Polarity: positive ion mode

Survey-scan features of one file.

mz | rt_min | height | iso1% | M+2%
145.952 | 9.46 | 1.1e1 | - | -
258.883 | 9.48 | 1.9e1 | - | -
143.959 | 9.50 | 2.4e1 | - | -
157.998 | 9.52 | 1.2e1 | - | -
145.932 | 9.53 | 1.2e1 | - | -
100.508 | 9.54 | 2.9e1 | - | -
112.517 | 9.54 | 1.3e1 | - | -
171.988 | 9.56 | 1.5e1 | - | -
128.951 | 9.56 | 6.6e1 | - | -
114.968 | 9.57 | 1.5e1 | - | -
115.964 | 9.58 | 2.5e1 | - | -
100.011 | 9.59 | 1.1e1 | - | -
149.951 | 9.59 | 1.0e1 | - | -
241.884 | 9.61 | 2.6e1 | - | -
186.954 | 9.61 | 4.8e1 | - | -
117.936 | 9.62 | 1.4e1 | - | -
141.960 | 9.63 | 6.4e1 | - | -
140.989 | 9.64 | 1.8e1 | - | -
101.069 | 9.64 | 1.4e1 | - | -
139.985 | 9.67 | 3.3e1 | - | -
110.017 | 9.67 | 4.2e1 | - | -
111.520 | 9.67 | 2.5e1 | - | -
184.985 | 9.68 | 2.5e1 | - | -
186.959 | 9.71 | 6.1e1 | - | -
145.927 | 9.71 | 1.5e1 | - | -
113.015 | 9.72 | 1.7e1 | - | -
165.982 | 9.73 | 1.5e1 | - | -
169.982 | 9.74 | 2.2e1 | - | -
145.930 | 9.75 | 1.8e1 | - | -
156.970 | 9.75 | 1.6e1 | - | -
154.990 | 9.78 | 2.2e1 | - | -
153.982 | 9.78 | 1.2e1 | - | -
183.080 | 9.78 | 1.8e1 | - | -
159.964 | 9.78 | 1.7e1 | - | -
112.518 | 9.79 | 1.5e1 | - | -
156.965 | 9.79 | 1.2e1 | - | -
172.966 | 9.80 | 1.0e1 | - | -
139.985 | 9.81 | 3.2e1 | - | -
111.518 | 9.81 | 1.9e1 | - | -
113.014 | 9.83 | 1.6e1 | - | -
183.075 | 9.83 | 1.9e1 | - | -
153.978 | 9.85 | 1.2e1 | - | -
139.988 | 9.89 | 3.7e1 | - | -
241.887 | 9.89 | 2.4e1 | - | -
114.970 | 9.91 | 1.1e1 | - | -
101.069 | 9.91 | 1.1e1 | - | -
130.966 | 9.92 | 6.1e1 | - | -
258.884 | 9.92 | 1.8e1 | - | -
111.985 | 9.94 | 1.8e1 | - | -
111.522 | 9.96 | 2.0e1 | - | -
126.964 | 9.98 | 1.1e1 | - | -
184.989 | 9.99 | 2.3e1 | - | -
303.888 | 9.99 | 1.3e1 | - | -
143.959 | 10.00 | 2.6e1 | - | -
171.992 | 10.01 | 1.3e1 | - | -
186.957 | 10.03 | 6.0e1 | - | -
165.981 | 10.03 | 1.7e1 | - | -
112.518 | 10.04 | 1.5e1 | - | -
141.961 | 10.05 | 6.5e1 | 16 | -
113.015 | 10.05 | 1.5e1 | - | -
346.298 | 10.06 | 1.3e1 | - | -
112.962 | 10.07 | 2.3e1 | - | -
101.070 | 10.07 | 1.3e1 | - | -
140.996 | 10.08 | 1.4e1 | - | -
139.988 | 10.09 | 3.5e1 | - | -
159.962 | 10.10 | 1.7e1 | - | -
158.009 | 10.11 | 1.0e1 | - | -
154.984 | 10.11 | 2.9e1 | - | -
143.963 | 10.15 | 2.2e1 | - | -
145.939 | 10.15 | 1.9e1 | - | -
126.964 | 10.15 | 1.0e1 | - | -
111.980 | 10.16 | 1.6e1 | - | -
169.975 | 10.16 | 1.1e1 | - | -
186.961 | 10.19 | 4.8e1 | - | -
437.197 | 10.19 | 1.4e1 | - | -
135.116 | 10.19 | 1.1e1 | - | -
125.968 | 10.19 | 1.0e1 | - | -
115.964 | 10.20 | 3.0e1 | - | -
184.984 | 10.20 | 2.5e1 | - | -
112.514 | 10.20 | 1.6e1 | - | -
338.238 | 10.21 | 1.9e1 | - | -
169.979 | 10.21 | 1.5e1 | - | -
731.280 | 10.22 | 1.5e1 | - | -
497.304 | 10.22 | 2.8e1 | - | -
415.208 | 10.22 | 1.8e1 | - | -
700.362 | 10.22 | 1.6e1 | - | -
366.142 | 10.22 | 1.1e1 | - | -
337.235 | 10.23 | 6.3e1 | - | -
367.146 | 10.23 | 2.1e1 | 51 | -
731.314 | 10.23 | 1.3e1 | - | -
659.360 | 10.24 | 1.9e1 | - | -
149.953 | 10.25 | 1.2e1 | - | -
730.297 | 10.26 | 2.0e1 | - | -
113.012 | 10.27 | 1.5e1 | - | -
114.970 | 10.27 | 1.4e1 | - | -
115.961 | 10.27 | 2.3e1 | - | -
100.508 | 10.28 | 3.9e1 | - | -
700.352 | 10.28 | 2.2e1 | - | -
241.883 | 10.30 | 2.3e1 | - | -
382.265 | 10.30 | 1.7e1 | - | -
117.955 | 10.30 | 1.6e1 | - | -
731.301 | 10.30 | 1.3e1 | - | -
139.989 | 10.31 | 3.0e1 | - | -
381.260 | 10.33 | 5.3e1 | - | -
186.957 | 10.33 | 5.1e1 | - | -
141.002 | 10.33 | 1.7e1 | - | -
112.517 | 10.33 | 1.6e1 | - | -
476.271 | 10.34 | 5.9e1 | - | -
143.960 | 10.34 | 2.8e1 | - | -
140.997 | 10.34 | 1.6e1 | - | -
145.931 | 10.34 | 1.3e1 | - | -
367.146 | 10.35 | 1.7e1 | 47 | -
159.963 | 10.35 | 1.5e1 | - | -
113.016 | 10.36 | 2.3e1 | - | -
730.287 | 10.37 | 2.4e1 | - | -
157.996 | 10.37 | 1.0e1 | - | -
153.980 | 10.38 | 1.0e1 | - | -
337.240 | 10.39 | 4.4e1 | - | -
112.964 | 10.43 | 1.5e1 | - | -
497.316 | 10.44 | 2.2e1 | - | -
186.959 | 10.44 | 5.1e1 | - | -
241.886 | 10.44 | 2.6e1 | - | -
366.143 | 10.44 | 1.3e1 | 46 | -
540.302 | 10.45 | 1.0e1 | - | -
659.363 | 10.46 | 2.2e1 | - | -
141.961 | 10.47 | 6.4e1 | - | -
367.148 | 10.47 | 2.9e1 | - | -
520.259 | 10.47 | 2.5e1 | - | -
730.283 | 10.48 | 3.9e1 | - | -
154.990 | 10.48 | 2.0e1 | - | -
169.979 | 10.48 | 1.5e1 | - | -
112.518 | 10.49 | 1.3e1 | - | -
115.964 | 10.49 | 3.2e1 | - | -
145.949 | 10.49 | 1.5e1 | - | -
172.980 | 10.49 | 1.0e1 | - | -
184.982 | 10.50 | 2.9e1 | - | -
100.010 | 10.50 | 1.3e1 | - | -
258.893 | 10.51 | 1.6e1 | - | -
171.987 | 10.51 | 1.0e1 | - | -
617.246 | 10.53 | 1.0e1 | - | -
390.322 | 10.53 | 1.0e1 | - | -
241.884 | 10.55 | 2.5e1 | - | -
699.349 | 10.57 | 4.3e1 | - | -
540.298 | 10.57 | 2.0e1 | - | -
452.228 | 10.57 | 1.1e1 | - | -
101.073 | 10.60 | 1.4e1 | - | -
145.957 | 10.61 | 1.3e1 | - | -
101.068 | 10.61 | 1.2e1 | - | -
171.990 | 10.62 | 1.1e1 | - | -
452.247 | 10.63 | 1.5e1 | - | -
186.959 | 10.65 | 5.1e1 | - | -
540.309 | 10.65 | 1.7e1 | - | -
154.988 | 10.66 | 1.9e1 | - | -
111.984 | 10.66 | 1.9e1 | - | -
112.960 | 10.66 | 1.3e1 | - | -
140.994 | 10.70 | 1.9e1 | - | -
241.889 | 10.70 | 1.9e1 | - | -
113.013 | 10.70 | 1.3e1 | - | -
182.974 | 10.71 | 1.9e1 | - | -
258.882 | 10.71 | 1.2e1 | - | -
128.952 | 10.71 | 5.7e1 | - | -
117.958 | 10.73 | 1.3e1 | - | -
153.983 | 10.73 | 1.1e1 | - | -
154.986 | 10.74 | 2.5e1 | - | -
112.515 | 10.74 | 2.2e1 | - | -
184.983 | 10.75 | 3.1e1 | - | -
353.268 | 10.76 | 3.4e1 | - | -
143.957 | 10.76 | 3.0e1 | - | -
241.878 | 10.76 | 2.5e1 | - | -
114.973 | 10.76 | 1.0e1 | - | -
186.955 | 10.76 | 4.3e1 | - | -
115.966 | 10.77 | 2.8e1 | - | -
101.065 | 10.78 | 1.4e1 | - | -
165.987 | 10.78 | 1.1e1 | - | -
144.982 | 10.79 | 1.5e1 | - | -
101.071 | 10.83 | 1.4e1 | - | -
111.982 | 10.84 | 1.8e1 | - | -
128.952 | 10.86 | 4.8e1 | - | -
143.962 | 10.86 | 3.6e1 | - | -
140.994 | 10.86 | 1.8e1 | - | -
519.328 | 10.87 | 4.4e1 | - | -
111.979 | 10.87 | 2.3e1 | - | -
111.521 | 10.87 | 3.1e1 | - | -
100.014 | 10.87 | 1.0e1 | - | -
241.880 | 10.88 | 2.2e1 | - | -
117.957 | 10.88 | 1.7e1 | - | -
113.013 | 10.88 | 1.7e1 | - | -
115.963 | 10.90 | 2.6e1 | - | -
139.984 | 10.91 | 3.7e1 | - | -
142.990 | 10.92 | 1.6e1 | - | -
113.964 | 10.93 | 6.7e1 | - | -
186.960 | 10.95 | 4.5e1 | - | -
241.886 | 10.95 | 1.9e1 | - | -
159.969 | 10.96 | 1.5e1 | - | -
140.998 | 10.98 | 2.0e1 | - | -
141.963 | 11.01 | 6.9e1 | - | -
115.963 | 11.02 | 2.8e1 | - | -
112.516 | 11.02 | 2.0e1 | - | -
117.960 | 11.02 | 1.2e1 | - | -
158.001 | 11.02 | 1.1e1 | - | -
141.957 | 11.03 | 5.3e1 | - | -
278.218 | 11.04 | 1.9e1 | - | -
114.969 | 11.06 | 1.1e1 | - | -
184.987 | 11.07 | 2.5e1 | - | -
169.978 | 11.08 | 2.2e1 | - | -
479.292 | 11.09 | 3.7e1 | - | -
505.245 | 11.09 | 2.6e1 | - | -
115.968 | 11.09 | 2.2e1 | - | -
130.963 | 11.09 | 2.8e1 | - | -
111.979 | 11.09 | 1.7e1 | - | -
159.963 | 11.10 | 1.3e1 | - | -
165.994 | 11.10 | 1.0e1 | - | -
100.510 | 11.14 | 3.4e1 | - | -
522.347 | 11.15 | 2.2e1 | - | -
619.247 | 11.15 | 1.0e1 | - | -
128.948 | 11.15 | 3.8e1 | - | -
117.956 | 11.15 | 1.5e1 | - | -
169.975 | 11.15 | 1.1e1 | - | -
528.246 | 11.15 | 1.1e1 | - | -
110.018 | 11.17 | 4.6e1 | - | -
337.264 | 11.18 | 1.8e1 | - | -
353.269 | 11.19 | 3.0e1 | - | -
115.966 | 11.20 | 3.1e1 | - | -
241.882 | 11.20 | 2.2e1 | - | -
101.073 | 11.20 | 1.3e1 | - | -
112.958 | 11.20 | 1.7e1 | - | -
128.953 | 11.22 | 3.8e1 | - | -
633.185 | 11.22 | 1.1e1 | - | -
334.246 | 11.23 | 2.5e1 | - | -
165.991 | 11.23 | 1.1e1 | - | -
241.887 | 11.24 | 2.6e1 | - | -
117.959 | 11.24 | 1.7e1 | - | -
169.980 | 11.24 | 1.5e1 | - | -
172.979 | 11.24 | 1.1e1 | - | -
141.959 | 11.26 | 6.1e1 | - | -
505.253 | 11.26 | 3.6e1 | - | -
114.969 | 11.26 | 1.0e1 | - | -
140.996 | 11.26 | 1.8e1 | - | -
171.994 | 11.28 | 1.5e1 | - | -
633.202 | 11.28 | 1.5e1 | - | -
142.964 | 11.29 | 1.0e1 | - | -
145.941 | 11.31 | 1.5e1 | - | -
579.274 | 11.31 | 4.9e1 | - | -
184.985 | 11.31 | 3.4e1 | - | -
184.988 | 11.32 | 2.8e1 | - | -
154.994 | 11.33 | 2.0e1 | - | -
528.246 | 11.33 | 1.2e1 | - | -
223.979 | 11.33 | 1.0e1 | - | -
140.993 | 11.34 | 2.1e1 | - | -
479.296 | 11.35 | 7.0e1 | - | -
128.950 | 11.35 | 3.1e1 | - | -
366.361 | 11.36 | 1.4e1 | - | -
117.962 | 11.36 | 1.2e1 | - | -
130.968 | 11.37 | 3.0e1 | - | -
165.981 | 11.37 | 1.4e1 | - | -
111.519 | 11.37 | 3.9e1 | - | -
580.284 | 11.37 | 1.2e1 | - | -
527.234 | 11.38 | 5.0e1 | - | -
469.236 | 11.38 | 2.7e1 | - | -
497.300 | 11.41 | 1.1e1 | - | -
542.327 | 11.42 | 2.8e1 | - | -
366.372 | 11.42 | 2.0e1 | - | -
169.980 | 11.42 | 1.0e1 | - | -
111.979 | 11.42 | 2.1e1 | - | -
112.960 | 11.42 | 1.4e1 | - | -
529.248 | 11.43 | 2.0e1 | - | -
287.628 | 11.43 | 1.6e1 | - | -
507.255 | 11.43 | 1.0e1 | - | -
112.517 | 11.44 | 1.7e1 | - | -
412.206 | 11.44 | 1.5e1 | - | -
487.247 | 11.45 | 5.5e1 | - | -
633.209 | 11.45 | 1.5e1 | - | -
241.889 | 11.46 | 2.1e1 | - | -
336.257 | 11.46 | 1.9e1 | - | -
537.295 | 11.47 | 6.1e1 | - | -
336.267 | 11.47 | 1.6e1 | - | -
354.276 | 11.47 | 1.5e1 | - | -
637.213 | 11.47 | 1.1e1 | - | -
128.953 | 11.48 | 2.5e1 | - | -
469.238 | 11.48 | 2.5e1 | - | -
143.957 | 11.48 | 3.6e1 | - | -
101.506 | 11.48 | 1.0e1 | - | -
139.987 | 11.49 | 5.0e1 | - | -
579.279 | 11.51 | 6.0e1 | 32 | -
532.349 | 11.51 | 1.5e1 | - | -
335.257 | 11.52 | 6.9e1 | - | -
115.965 | 11.52 | 2.8e1 | - | -
537.301 | 11.53 | 5.6e1 | - | -
261.221 | 11.53 | 1.8e1 | - | -
110.018 | 11.54 | 3.9e1 | - | -
140.997 | 11.54 | 2.6e1 | - | -
633.199 | 11.54 | 1.6e1 | - | -
114.966 | 11.54 | 1.2e1 | - | -
479.289 | 11.57 | 3.5e1 | 29 | -
529.262 | 11.57 | 1.9e1 | - | -
142.990 | 11.57 | 1.7e1 | - | -
145.956 | 11.57 | 1.7e1 | - | -
354.274 | 11.57 | 1.4e1 | - | -
140.953 | 11.57 | 1.2e1 | - | -
489.247 | 11.57 | 1.1e1 | - | -
597.314 | 11.59 | 1.2e1 | - | -
479.297 | 11.60 | 3.8e1 | - | -
141.959 | 11.61 | 4.8e1 | - | -
101.067 | 11.61 | 1.5e1 | - | -
144.976 | 11.61 | 1.3e1 | - | -
184.987 | 11.62 | 3.9e1 | - | -
497.294 | 11.63 | 1.0e1 | - | -
579.277 | 11.64 | 1.9e1 | - | -
337.273 | 11.64 | 2.8e1 | - | -
111.981 | 11.64 | 1.6e1 | - | -
115.970 | 11.65 | 2.4e1 | - | -
488.251 | 11.67 | 1.4e1 | - | -
128.952 | 11.69 | 3.6e1 | - | -
125.972 | 11.69 | 1.2e1 | - | -
522.313 | 11.70 | 4.3e1 | - | -
529.246 | 11.70 | 1.9e1 | - | -
597.302 | 11.70 | 1.3e1 | - | -
527.225 | 11.71 | 1.9e1 | - | -
111.984 | 11.71 | 1.6e1 | - | -
117.958 | 11.71 | 1.5e1 | - | -
487.246 | 11.72 | 4.3e1 | - | -
507.261 | 11.72 | 1.6e1 | - | -
241.882 | 11.73 | 2.2e1 | - | -
353.269 | 11.74 | 5.5e1 | - | -
140.995 | 11.74 | 2.9e1 | - | -
529.255 | 11.74 | 2.0e1 | - | -
156.983 | 11.74 | 1.3e1 | - | -
335.258 | 11.75 | 5.7e1 | - | -
115.965 | 11.75 | 3.4e1 | - | -
496.337 | 11.75 | 1.4e1 | - | -
532.347 | 11.75 | 1.0e1 | - | -
337.274 | 11.75 | 2.4e1 | - | -
579.287 | 11.75 | 2.4e1 | - | -
101.070 | 11.75 | 2.1e1 | - | -
112.955 | 11.75 | 1.2e1 | - | -
117.962 | 11.77 | 1.1e1 | - | -
184.984 | 11.78 | 3.6e1 | - | -
145.955 | 11.79 | 2.1e1 | - | -
223.986 | 11.79 | 1.6e1 | - | -
130.967 | 11.81 | 3.1e1 | - | -
243.892 | 11.84 | 2.0e1 | - | -
522.283 | 11.84 | 1.5e1 | - | -
143.958 | 11.85 | 4.3e1 | - | -
111.520 | 11.86 | 4.1e1 | - | -
279.225 | 11.86 | 2.7e1 | - | -
186.966 | 11.87 | 4.4e1 | - | -
113.014 | 11.87 | 2.3e1 | - | -
154.985 | 11.87 | 2.1e1 | - | -
522.292 | 11.87 | 1.6e1 | - | -
337.275 | 11.90 | 2.6e1 | - | -
113.965 | 11.91 | 5.7e1 | - | -
140.989 | 11.91 | 2.0e1 | - | -
597.303 | 11.91 | 1.4e1 | - | -
117.961 | 11.91 | 1.2e1 | - | -
130.968 | 11.92 | 2.9e1 | - | -
579.290 | 11.92 | 1.4e1 | - | -
366.367 | 11.93 | 3.4e1 | - | -
110.519 | 11.93 | 1.0e1 | - | -
154.973 | 11.94 | 2.7e1 | - | -
440.355 | 11.95 | 3.7e1 | - | -
128.952 | 11.95 | 3.3e1 | - | -
484.377 | 11.96 | 3.8e1 | - | -
358.262 | 11.96 | 2.5e1 | - | -
371.267 | 11.96 | 2.2e1 | - | -
336.283 | 11.96 | 2.1e1 | - | -
243.880 | 11.96 | 1.2e1 | - | -
314.240 | 11.97 | 2.0e1 | - | -
156.983 | 11.97 | 1.9e1 | - | -
423.328 | 11.97 | 1.8e1 | - | -
142.989 | 11.97 | 1.3e1 | - | -
140.995 | 11.98 | 2.5e1 | - | -
454.289 | 11.99 | 3.3e1 | - | -
314.233 | 11.99 | 1.6e1 | - | -
258.883 | 11.99 | 1.4e1 | - | -
137.961 | 11.99 | 1.3e1 | - | -
100.010 | 12.00 | 1.7e1 | - | -
101.073 | 12.00 | 1.5e1 | - | -
141.960 | 12.01 | 6.3e1 | - | -
159.971 | 12.02 | 1.4e1 | - | -
140.949 | 12.02 | 1.2e1 | - | -
441.355 | 12.02 | 1.2e1 | - | -
124.954 | 12.02 | 1.0e1 | - | -
101.069 | 12.02 | 1.7e1 | - | -
533.350 | 12.04 | 1.7e1 | - | -
138.974 | 12.04 | 1.7e1 | - | -
485.395 | 12.04 | 1.1e1 | - | -
327.250 | 12.05 | 2.1e1 | - | -
165.987 | 12.05 | 2.0e1 | - | -
572.431 | 12.05 | 1.9e1 | - | -
145.952 | 12.06 | 2.2e1 | - | -
112.961 | 12.08 | 1.4e1 | - | -
100.012 | 12.08 | 1.4e1 | - | -
142.985 | 12.08 | 1.8e1 | - | -
140.957 | 12.08 | 1.6e1 | - | -
101.011 | 12.08 | 1.2e1 | - | -
424.357 | 12.08 | 1.1e1 | - | -
283.222 | 12.08 | 1.0e1 | - | -
415.301 | 12.09 | 3.7e1 | - | -
243.886 | 12.09 | 1.4e1 | - | -
112.517 | 12.10 | 2.2e1 | - | -
